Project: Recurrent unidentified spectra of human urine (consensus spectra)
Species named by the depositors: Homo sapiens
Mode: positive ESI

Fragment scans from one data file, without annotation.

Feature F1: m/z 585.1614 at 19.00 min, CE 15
#m/z, Int.
108.885, 3.0
133.176, 5.2
183.116, 4.7
184.021, 5.4
242.928, 4.8
244.305, 5.4
349.095, 5.2
359.993, 5.3
367.069, 16.8
367.108, 33.0
368.072, 39.0
385.118, 7.2
386.077, 7.0
493.112, 4.8
500.112, 6.2
525.130, 100.0
543.138, 9.5
544.101, 5.7

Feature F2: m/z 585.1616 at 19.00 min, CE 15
#m/z, Int.
179.195, 3.2
195.854, 3.3
210.870, 3.0
274.261, 3.2
337.301, 3.2
349.097, 10.4
367.070, 13.9
367.107, 35.4
368.072, 26.6
385.116, 3.3
386.078, 3.7
437.079, 3.3
447.012, 3.8
525.129, 100.0
534.779, 3.4
541.551, 3.1
543.140, 6.2
544.101, 4.9

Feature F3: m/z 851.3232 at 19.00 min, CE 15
#m/z, Int.
118.014, 3.0
148.152, 3.0
159.978, 3.2
161.062, 3.0
203.939, 3.1
251.152, 3.2
256.892, 3.2
277.052, 3.5
427.129, 3.9
445.139, 100.0
463.148, 18.1
499.184, 6.8
499.259, 29.0
626.546, 3.1
675.291, 6.1
699.380, 2.9
703.109, 2.8
849.436, 3.3

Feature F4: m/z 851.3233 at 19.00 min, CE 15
#m/z, Int.
51.984, 2.1
100.924, 2.3
114.104, 2.0
140.028, 2.1
178.205, 2.4
184.064, 2.1
245.114, 2.3
340.002, 2.1
427.128, 3.0
445.139, 100.0
460.894, 2.2
463.149, 18.7
499.259, 27.9
544.605, 2.0
675.290, 16.5
688.683, 2.2
690.260, 2.1
721.819, 2.1

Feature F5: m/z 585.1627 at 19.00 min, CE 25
#m/z, Int.
50.062, 2.3
56.052, 2.3
205.920, 2.3
226.780, 2.6
291.901, 2.4
349.097, 29.0
367.068, 9.5
367.107, 100.0
368.073, 19.2
385.117, 14.3
386.079, 3.3
390.123, 2.6
408.323, 2.4
409.120, 2.7
409.192, 3.3
455.051, 2.5
522.885, 2.6
525.129, 6.5

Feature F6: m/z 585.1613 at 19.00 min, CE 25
#m/z, Int.
178.228, 5.6
349.096, 29.7
367.070, 9.1
367.107, 100.0
368.072, 18.2
368.111, 2.6
385.118, 14.5
386.078, 2.6
390.123, 3.6
409.119, 4.8
525.129, 7.8

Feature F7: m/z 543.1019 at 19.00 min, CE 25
#m/z, Int.
214.965, 2.7
256.986, 3.4
287.117, 2.1
321.063, 2.4
323.079, 2.1
367.069, 100.0
367.113, 2.6
441.127, 2.1
445.139, 3.4

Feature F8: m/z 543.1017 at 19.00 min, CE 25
#m/z, Int.
162.113, 4.1
287.117, 5.1
321.064, 3.1
323.080, 2.2
367.069, 100.0
367.114, 8.1
445.139, 10.4

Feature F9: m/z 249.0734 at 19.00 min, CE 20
#m/z, Int.
136.048, 3.7
165.971, 5.4
183.981, 7.7
185.928, 2.5
193.122, 2.1
203.106, 2.2
203.938, 10.0
205.002, 2.6
208.018, 3.7
208.944, 12.5
209.050, 6.3
225.915, 2.2
225.976, 3.8
226.954, 33.8
226.988, 8.7
227.060, 2.2
231.102, 2.5
249.074, 100.0

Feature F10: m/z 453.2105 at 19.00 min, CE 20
#m/z, Int.
69.935, 1.9
117.072, 3.0
167.203, 2.1
227.230, 3.6
276.159, 5.1
277.142, 19.1
277.162, 14.8
277.178, 4.3
305.005, 1.7
321.953, 2.8
367.974, 3.4
453.210, 100.0

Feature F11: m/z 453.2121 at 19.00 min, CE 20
#m/z, Int.
50.065, 2.0
79.869, 3.3
113.087, 3.3
178.228, 5.9
219.158, 4.2
238.942, 3.2
242.068, 3.3
271.124, 4.0
277.142, 13.5
277.163, 11.4
292.991, 3.7
453.210, 100.0

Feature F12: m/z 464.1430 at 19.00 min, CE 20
#m/z, Int.
178.225, 4.2
235.170, 4.4
253.180, 2.5
253.848, 2.2
288.076, 4.1
423.115, 9.9
441.126, 100.0
459.137, 41.2

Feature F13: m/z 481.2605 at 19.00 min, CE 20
#m/z, Int.
63.962, 1.6
85.105, 1.7
93.997, 1.9
106.913, 1.6
117.998, 1.2
126.047, 2.0
210.269, 1.4
217.196, 1.7
226.811, 1.8
301.874, 1.7
305.136, 4.2
305.172, 2.9
319.888, 1.8
320.155, 1.8
326.879, 1.8
350.892, 2.6
356.243, 4.5
481.260, 100.0

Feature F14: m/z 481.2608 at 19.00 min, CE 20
#m/z, Int.
77.876, 1.7
119.862, 1.9
220.254, 1.6
267.754, 1.9
305.102, 4.0
305.138, 2.2
305.173, 3.4
325.831, 1.7
356.244, 2.7
382.422, 1.9
413.047, 1.7
481.262, 100.0

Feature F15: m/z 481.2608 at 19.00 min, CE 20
#m/z, Int.
118.964, 1.2
119.107, 1.1
123.058, 1.2
125.895, 2.2
131.866, 2.0
156.108, 2.1
177.919, 1.2
178.871, 1.8
235.881, 2.2
274.908, 1.9
297.203, 2.3
305.174, 2.2
314.076, 1.9
481.262, 100.0

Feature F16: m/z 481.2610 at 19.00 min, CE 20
#m/z, Int.
53.001, 1.2
92.064, 1.6
178.224, 2.6
185.912, 1.8
204.962, 1.7
244.010, 1.0
260.249, 1.7
293.698, 1.5
305.136, 2.3
305.172, 1.9
330.265, 1.8
356.243, 4.3
432.716, 1.9
448.888, 1.1
481.261, 100.0

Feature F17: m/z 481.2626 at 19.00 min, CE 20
#m/z, Int.
118.055, 1.7
179.799, 1.7
259.071, 1.9
305.100, 3.2
305.137, 3.3
305.173, 4.6
320.152, 1.9
350.892, 2.1
356.243, 4.4
358.268, 1.6
410.870, 1.3
417.063, 1.7
417.111, 1.7
440.106, 1.7
470.565, 1.6
481.261, 100.0

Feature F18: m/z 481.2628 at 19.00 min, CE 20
#m/z, Int.
53.896, 0.9
65.076, 1.3
88.111, 1.3
91.978, 0.8
184.920, 0.9
212.760, 1.1
214.907, 1.3
218.914, 1.4
222.068, 1.3
233.789, 1.3
280.101, 0.9
305.138, 2.6
305.172, 1.3
320.154, 1.8
356.244, 1.6
372.276, 1.3
402.420, 1.5
481.262, 100.0

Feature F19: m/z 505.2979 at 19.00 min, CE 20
#m/z, Int.
76.051, 1.6
96.870, 2.8
101.022, 2.5
163.037, 2.8
165.078, 2.1
197.081, 5.6
198.085, 4.9
241.880, 2.8
281.777, 2.7
293.140, 4.1
294.142, 8.3
311.012, 2.8
311.078, 14.2
312.077, 6.7
329.104, 8.7
435.362, 2.6
456.219, 2.5
505.295, 100.0

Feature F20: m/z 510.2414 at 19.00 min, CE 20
#m/z, Int.
72.884, 3.9
100.113, 3.0
114.066, 6.2
183.837, 5.1
199.118, 5.0
250.825, 3.2
258.108, 15.8
333.078, 6.4
333.131, 8.8
334.076, 25.0
334.134, 20.5
334.205, 3.6
348.929, 5.6
453.305, 4.4
487.170, 5.9
492.234, 100.0
510.245, 66.1

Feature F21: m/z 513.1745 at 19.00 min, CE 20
#m/z, Int.
59.903, 3.2
312.353, 5.2
337.145, 95.7
391.409, 5.4
408.103, 5.9
420.136, 9.7
474.739, 5.6
485.796, 5.4
486.878, 5.5
513.177, 100.0

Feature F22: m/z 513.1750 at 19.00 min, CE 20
#m/z, Int.
100.946, 4.0
159.029, 3.8
178.228, 8.6
208.213, 3.9
223.181, 4.0
234.737, 4.0
252.781, 2.2
282.196, 4.3
304.175, 4.3
337.145, 86.6
389.108, 2.2
420.137, 4.1
426.671, 3.9
436.860, 4.0
448.071, 4.2
479.136, 2.1
513.177, 100.0

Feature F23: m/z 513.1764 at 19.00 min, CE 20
#m/z, Int.
67.096, 4.0
84.056, 2.3
102.930, 3.1
103.096, 4.8
170.115, 4.0
241.085, 3.3
264.078, 4.4
337.145, 96.7
337.197, 5.0
420.137, 6.7
513.176, 100.0

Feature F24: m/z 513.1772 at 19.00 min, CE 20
#m/z, Int.
62.908, 3.1
122.021, 5.4
129.077, 4.8
153.001, 4.8
164.196, 5.7
178.227, 9.8
180.200, 4.5
244.106, 9.7
282.931, 6.8
337.145, 100.0
337.199, 6.1
353.320, 5.2
411.392, 4.7
419.135, 5.9
420.137, 41.5
513.176, 86.1

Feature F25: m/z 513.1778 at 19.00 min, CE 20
#m/z, Int.
61.059, 3.0
108.895, 2.4
108.968, 4.2
137.096, 4.2
149.907, 4.6
164.181, 4.5
178.228, 16.0
229.754, 3.8
297.821, 2.2
337.144, 79.7
340.329, 4.5
388.415, 4.4
411.223, 4.6
420.136, 17.9
471.931, 3.6
513.177, 100.0

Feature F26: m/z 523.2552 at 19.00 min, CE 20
#m/z, Int.
94.918, 6.1
181.881, 5.9
192.904, 5.8
245.281, 5.2
291.214, 5.1
311.202, 9.0
329.212, 60.1
334.763, 5.9
341.188, 5.8
347.222, 11.0
356.016, 6.5
404.222, 5.5
424.668, 6.5
488.190, 7.7
511.891, 7.1
523.255, 100.0

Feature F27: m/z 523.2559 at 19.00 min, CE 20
#m/z, Int.
76.026, 5.0
114.149, 2.8
128.037, 2.7
178.226, 15.2
191.104, 4.9
329.212, 62.0
341.937, 4.3
347.075, 7.1
347.222, 10.5
396.036, 5.1
443.276, 5.0
444.466, 4.6
487.571, 5.1
523.254, 100.0

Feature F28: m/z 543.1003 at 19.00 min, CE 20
#m/z, Int.
367.069, 100.0

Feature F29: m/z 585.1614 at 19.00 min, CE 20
#m/z, Int.
50.042, 3.4
126.092, 4.1
150.100, 3.3
233.939, 3.7
233.979, 3.8
241.093, 3.9
273.914, 3.4
303.896, 4.2
349.096, 32.7
367.069, 15.6
367.107, 100.0
368.072, 34.4
385.117, 9.9
386.077, 5.8
390.125, 4.4
409.024, 3.9
512.864, 4.8
525.128, 48.5

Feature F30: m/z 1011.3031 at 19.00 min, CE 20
#m/z, Int.
76.884, 2.3
120.889, 2.5
178.222, 14.2
236.914, 2.3
349.097, 29.9
349.119, 2.8
355.937, 2.4
367.107, 100.0
385.118, 12.9
390.122, 2.3
409.118, 3.5
465.108, 3.5
525.129, 92.9
543.139, 5.8
659.238, 19.0
736.256, 2.2
843.330, 2.2
909.530, 2.4

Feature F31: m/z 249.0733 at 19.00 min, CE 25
#m/z, Int.
84.959, 7.7
132.044, 7.6
135.080, 9.6
136.048, 13.2
163.975, 9.1
165.971, 20.4
181.986, 11.8
183.981, 32.1
185.928, 10.7
193.122, 10.9
201.992, 8.8
203.938, 50.0
208.943, 34.9
208.977, 7.7
209.049, 10.5
226.954, 89.5
226.987, 26.6
249.074, 100.0

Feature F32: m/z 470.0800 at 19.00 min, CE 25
#m/z, Int.
294.030, 3.9
349.096, 48.3
351.076, 2.8
365.091, 5.7
367.107, 100.0
385.117, 11.2
390.123, 3.2
429.053, 13.3
447.064, 32.1
465.074, 4.6

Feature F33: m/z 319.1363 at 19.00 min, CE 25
#m/z, Int.
148.075, 3.7
166.086, 2.9
194.081, 2.4
235.041, 2.1
236.023, 1.9
254.033, 1.3
255.874, 1.4
261.131, 9.4
279.068, 0.9
319.136, 100.0

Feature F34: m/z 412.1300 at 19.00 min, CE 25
#m/z, Int.
62.920, 5.8
89.099, 2.8
178.228, 20.0
227.133, 4.9
257.894, 4.8
262.076, 23.4
280.087, 100.0
305.032, 4.8
343.410, 5.2
371.043, 5.0
371.081, 5.8
385.999, 5.0
412.129, 65.7

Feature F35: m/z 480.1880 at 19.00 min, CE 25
#m/z, Int.
203.071, 57.5
304.155, 100.0
480.188, 16.1

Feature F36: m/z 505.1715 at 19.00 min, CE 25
#m/z, Int.
174.990, 8.2
197.081, 12.6
244.089, 6.8
251.095, 6.3
269.107, 27.7
287.117, 59.9
288.079, 7.1
293.138, 8.7
294.142, 10.3
305.127, 6.5
306.088, 6.2
318.051, 6.0
329.126, 5.8
427.128, 11.2
445.139, 100.0
446.100, 7.1
463.150, 13.8
464.111, 25.1

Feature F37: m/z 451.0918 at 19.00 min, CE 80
#m/z, Int.
56.965, 100.0
74.976, 2.0
175.043, 2.2
193.054, 2.9
201.059, 2.7
231.069, 2.7
247.064, 9.5
249.080, 2.1

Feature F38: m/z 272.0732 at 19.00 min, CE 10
#m/z, Int.
62.060, 9.3
81.942, 5.4
114.123, 5.4
190.927, 5.9
215.092, 5.5
220.211, 5.3
230.890, 34.8
231.069, 8.2
231.134, 5.5
235.239, 6.0
248.884, 12.6
248.901, 100.0
249.080, 33.0
249.145, 18.3
254.139, 7.6
266.911, 27.1
267.091, 7.2
272.073, 6.4

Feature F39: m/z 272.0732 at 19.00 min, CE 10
#m/z, Int.
62.060, 8.4
72.048, 5.6
101.892, 5.8
178.228, 16.0
229.055, 5.9
230.891, 34.6
231.069, 8.8
231.134, 17.0
248.883, 16.2
248.901, 100.0
249.044, 7.3
249.058, 36.1
249.080, 35.7
249.145, 33.9
254.139, 10.6
266.911, 29.0
267.091, 6.6
272.073, 10.6

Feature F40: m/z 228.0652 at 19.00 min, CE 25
#m/z, Int.
55.055, 3.2
81.070, 2.2
85.029, 100.0
86.032, 50.9
95.086, 2.5
98.105, 2.1
100.076, 2.6
114.067, 4.6
157.993, 2.9
158.988, 7.4
182.004, 4.2
186.984, 2.7
200.015, 4.4
210.088, 10.7

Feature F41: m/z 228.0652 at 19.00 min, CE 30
#m/z, Int.
55.054, 4.2
81.070, 2.1
85.029, 100.0
86.032, 49.2
95.086, 3.6
100.076, 3.2
114.067, 4.6
157.993, 5.1
158.988, 8.5
182.004, 4.1
182.096, 2.2
210.088, 7.7

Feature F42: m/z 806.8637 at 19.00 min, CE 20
#m/z, Int.
51.942, 5.8
67.910, 5.9
105.077, 6.2
126.055, 15.6
137.830, 6.1
167.033, 11.9
178.228, 20.3
186.076, 16.4
204.087, 18.6
232.916, 6.0
251.305, 5.9
274.092, 100.0
292.102, 28.8
455.319, 5.8
554.958, 6.0
584.454, 6.5
602.246, 6.0
790.442, 6.3

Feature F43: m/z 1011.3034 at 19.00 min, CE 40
#m/z, Int.
183.033, 2.1
201.043, 3.2
244.026, 3.0
257.034, 2.2
259.049, 2.5
334.073, 13.9
335.081, 4.4
349.096, 100.0
352.083, 33.2
367.107, 98.5
370.094, 3.7
385.117, 8.8
390.122, 2.8

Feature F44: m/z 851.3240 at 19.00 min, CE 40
#m/z, Int.
171.069, 5.1
189.080, 10.5
205.075, 7.9
225.116, 4.3
243.127, 10.3
251.096, 5.5
253.111, 7.1
269.107, 54.1
275.059, 5.6
277.053, 8.5
287.117, 100.0
293.070, 3.9
305.127, 7.2
313.132, 3.4
339.112, 11.4
357.123, 5.1
385.116, 3.4
427.128, 4.2

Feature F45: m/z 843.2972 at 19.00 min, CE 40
#m/z, Int.
178.215, 7.1
187.064, 4.0
189.080, 10.1
205.075, 7.6
225.116, 3.7
243.127, 11.5
251.096, 5.3
253.112, 4.1
269.106, 48.6
287.117, 100.0
305.128, 8.4
330.876, 3.3
339.112, 9.2
357.123, 4.3
359.099, 3.5
367.106, 4.5
428.873, 3.4
445.138, 4.8

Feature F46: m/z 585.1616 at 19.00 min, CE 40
#m/z, Int.
178.228, 10.5
214.964, 5.1
266.259, 3.7
334.073, 14.7
335.079, 5.3
349.071, 3.9
349.097, 100.0
352.083, 27.3
367.107, 85.6
368.072, 8.0
370.097, 3.9
385.118, 4.9
387.772, 3.8
390.122, 4.3
423.928, 4.2
458.310, 4.4
514.293, 3.9
581.125, 3.9

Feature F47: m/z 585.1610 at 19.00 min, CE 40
#m/z, Int.
174.019, 2.3
178.229, 3.1
183.033, 2.5
226.015, 2.4
241.038, 2.5
244.025, 5.1
327.009, 2.2
330.188, 2.4
334.073, 7.6
335.080, 3.2
349.096, 100.0
350.100, 2.3
352.083, 27.2
367.068, 3.2
367.107, 82.1
368.071, 6.9
385.117, 7.9
390.125, 3.1

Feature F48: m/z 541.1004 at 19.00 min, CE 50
#m/z, Int.
225.993, 10.8
239.001, 10.2
253.016, 16.6
253.987, 25.2
254.995, 100.0
256.003, 31.8
269.010, 17.0
271.998, 15.5
273.006, 28.9
274.013, 12.8
276.044, 14.1
283.027, 12.2
304.039, 37.3
306.055, 63.7
322.049, 28.7
332.034, 26.9
350.045, 53.5
368.055, 21.0

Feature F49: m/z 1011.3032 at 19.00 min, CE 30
#m/z, Int.
349.096, 50.5
367.107, 100.0
385.117, 11.2
390.124, 2.2

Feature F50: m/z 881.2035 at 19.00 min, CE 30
#m/z, Int.
239.021, 8.2
249.018, 2.6
249.042, 17.5
291.032, 3.5
292.035, 2.8
293.032, 100.0
294.041, 13.4
311.043, 39.7
334.059, 2.2

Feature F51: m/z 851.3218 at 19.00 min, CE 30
#m/z, Int.
245.115, 3.1
253.112, 2.7
269.107, 36.7
287.117, 100.0
305.128, 7.4
310.134, 2.9
329.128, 9.5
339.112, 6.5
353.001, 2.8
357.123, 6.0
367.106, 6.1
385.117, 9.2
427.129, 29.6
445.139, 80.0
463.149, 7.8
481.251, 4.5
499.259, 4.1
778.080, 3.2

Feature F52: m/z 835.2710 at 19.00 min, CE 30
#m/z, Int.
253.112, 4.2
261.080, 9.7
270.085, 6.1
279.091, 10.1
297.102, 55.7
302.107, 2.7
320.118, 5.2
347.081, 6.0
357.102, 4.9
359.049, 2.6
377.093, 4.1
429.163, 2.5
483.206, 100.0

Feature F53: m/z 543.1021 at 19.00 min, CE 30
#m/z, Int.
189.006, 2.9
203.021, 2.7
214.965, 13.9
232.975, 3.6
256.986, 4.1
307.048, 3.6
309.184, 3.9
311.043, 2.9
321.063, 7.2
323.080, 7.4
325.059, 3.4
352.046, 2.6
367.069, 100.0
367.114, 4.0
374.208, 2.6
418.199, 2.4
441.127, 4.2
459.138, 2.8

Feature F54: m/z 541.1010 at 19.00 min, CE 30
#m/z, Int.
178.227, 6.7
253.016, 4.0
269.010, 2.5
283.027, 3.4
306.054, 7.0
319.064, 3.3
321.078, 23.2
333.042, 2.9
339.089, 3.1
350.045, 23.2
351.048, 2.5
363.052, 3.1
365.069, 100.0
365.193, 2.8
368.056, 17.9
381.064, 7.2
383.078, 16.6
483.104, 2.4

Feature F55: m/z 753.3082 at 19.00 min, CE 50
#m/z, Int.
74.071, 6.8
106.993, 4.0
219.113, 4.5
285.098, 4.4
319.107, 12.3
320.116, 3.9
333.123, 4.1
335.139, 5.7
336.158, 8.8
339.135, 4.0
340.141, 30.1
350.150, 5.5
353.149, 5.2
378.144, 7.1
379.128, 100.0
392.169, 4.8
409.187, 7.0
435.165, 7.2

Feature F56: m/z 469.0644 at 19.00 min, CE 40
#m/z, Int.
193.016, 9.4
203.037, 4.1
208.003, 3.6
217.016, 3.9
219.032, 5.4
221.011, 14.7
229.027, 7.2
239.022, 100.0
247.027, 25.4
248.035, 4.1
249.018, 22.5
249.042, 38.9
263.022, 11.0
265.038, 5.3
267.053, 5.0
293.032, 10.2
294.040, 21.7
311.043, 4.0

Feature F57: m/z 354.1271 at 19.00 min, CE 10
#m/z, Int.
253.079, 0.6
354.127, 100.0

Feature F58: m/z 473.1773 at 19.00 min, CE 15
#m/z, Int.
61.040, 100.0
191.107, 76.5
219.102, 58.1
237.072, 4.8
237.112, 27.3
255.123, 18.8
279.142, 2.5
279.159, 2.4
297.025, 5.1
297.041, 22.0
297.145, 61.5
297.168, 13.8
315.053, 40.8
377.124, 6.4
395.134, 10.3
427.071, 2.3

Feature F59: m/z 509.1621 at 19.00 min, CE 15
#m/z, Int.
333.130, 100.0
509.162, 47.1

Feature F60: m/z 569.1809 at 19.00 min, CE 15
#m/z, Int.
308.059, 2.5
393.148, 100.0
569.180, 13.5

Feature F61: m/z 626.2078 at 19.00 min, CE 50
#m/z, Int.
69.069, 2.8
84.080, 4.3
85.028, 2.8
86.096, 15.4
112.075, 8.0
115.053, 2.5
123.043, 12.1
133.064, 3.6
143.048, 2.6
147.043, 8.1
151.098, 3.2
152.106, 10.6
161.059, 12.1
171.043, 6.4
189.054, 100.0
190.057, 6.4
274.143, 59.6
275.147, 6.0

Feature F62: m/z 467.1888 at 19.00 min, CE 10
#m/z, Int.
139.074, 0.7
291.159, 1.2
467.189, 100.0

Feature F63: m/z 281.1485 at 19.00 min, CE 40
#m/z, Int.
84.081, 4.7
130.086, 3.5
134.096, 100.0
148.112, 2.9
159.116, 2.0
176.106, 16.5
197.128, 16.6
239.138, 2.0

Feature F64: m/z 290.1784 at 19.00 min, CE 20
#m/z, Int.
76.021, 7.2
77.005, 66.4
81.069, 2.6
94.032, 100.0
95.085, 3.0
109.101, 3.3
133.101, 2.1
137.132, 2.9
161.132, 2.6
248.901, 3.1
249.042, 2.1
249.116, 2.3
263.036, 2.0
267.090, 4.0
267.127, 5.5
272.168, 3.3
290.178, 10.4

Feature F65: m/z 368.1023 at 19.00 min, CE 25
#m/z, Int.
156.077, 0.8
189.091, 0.5
368.102, 100.0

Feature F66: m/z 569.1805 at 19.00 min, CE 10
#m/z, Int.
393.148, 100.0
569.180, 70.6

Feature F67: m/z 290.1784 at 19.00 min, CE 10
#m/z, Int.
77.005, 17.1
94.031, 71.6
248.900, 1.5
249.042, 1.7
266.905, 1.6
267.054, 1.6
267.090, 2.9
267.126, 3.6
272.168, 4.6
290.178, 100.0

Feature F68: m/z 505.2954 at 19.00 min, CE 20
#m/z, Int.
122.027, 0.7
197.081, 4.7
198.084, 3.6
205.159, 1.3
293.139, 3.5
294.142, 8.6
311.079, 13.4
312.077, 5.5
329.104, 8.1
445.137, 0.8
446.222, 2.8
505.295, 100.0

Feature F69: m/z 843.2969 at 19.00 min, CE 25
#m/z, Int.
269.106, 11.4
287.117, 26.7
305.128, 2.4
329.128, 4.8
357.122, 2.1
385.117, 5.0
427.128, 11.4
445.139, 100.0
463.149, 14.8

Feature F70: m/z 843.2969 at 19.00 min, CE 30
#m/z, Int.
267.096, 5.0
269.106, 40.7
287.117, 100.0
305.128, 8.9
311.117, 3.5
329.127, 10.8
339.112, 6.6
357.122, 8.0
367.107, 8.1
385.117, 11.9
427.128, 25.8
445.138, 95.6
463.149, 13.7

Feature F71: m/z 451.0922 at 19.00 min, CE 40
#m/z, Int.
193.054, 14.8
211.064, 7.9
249.080, 2.8
265.075, 2.3
267.091, 5.3
275.059, 9.3
275.124, 3.2
293.070, 100.0
311.081, 9.1
316.086, 12.0

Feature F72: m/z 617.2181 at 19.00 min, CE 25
#m/z, Int.
119.086, 4.7
177.127, 11.6
212.078, 11.6
219.060, 3.8
224.096, 5.5
233.101, 34.6
242.107, 100.0
275.112, 2.9
279.090, 3.6
321.118, 2.3
483.206, 4.9

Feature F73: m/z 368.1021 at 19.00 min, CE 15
#m/z, Int.
368.102, 100.0
368.208, 4.0
368.243, 0.7

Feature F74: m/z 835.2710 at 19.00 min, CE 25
#m/z, Int.
261.080, 10.2
270.086, 2.7
279.091, 16.2
297.101, 6.2
347.081, 4.8
357.101, 4.9
377.091, 4.2
419.102, 2.3
437.113, 3.1
483.206, 100.0
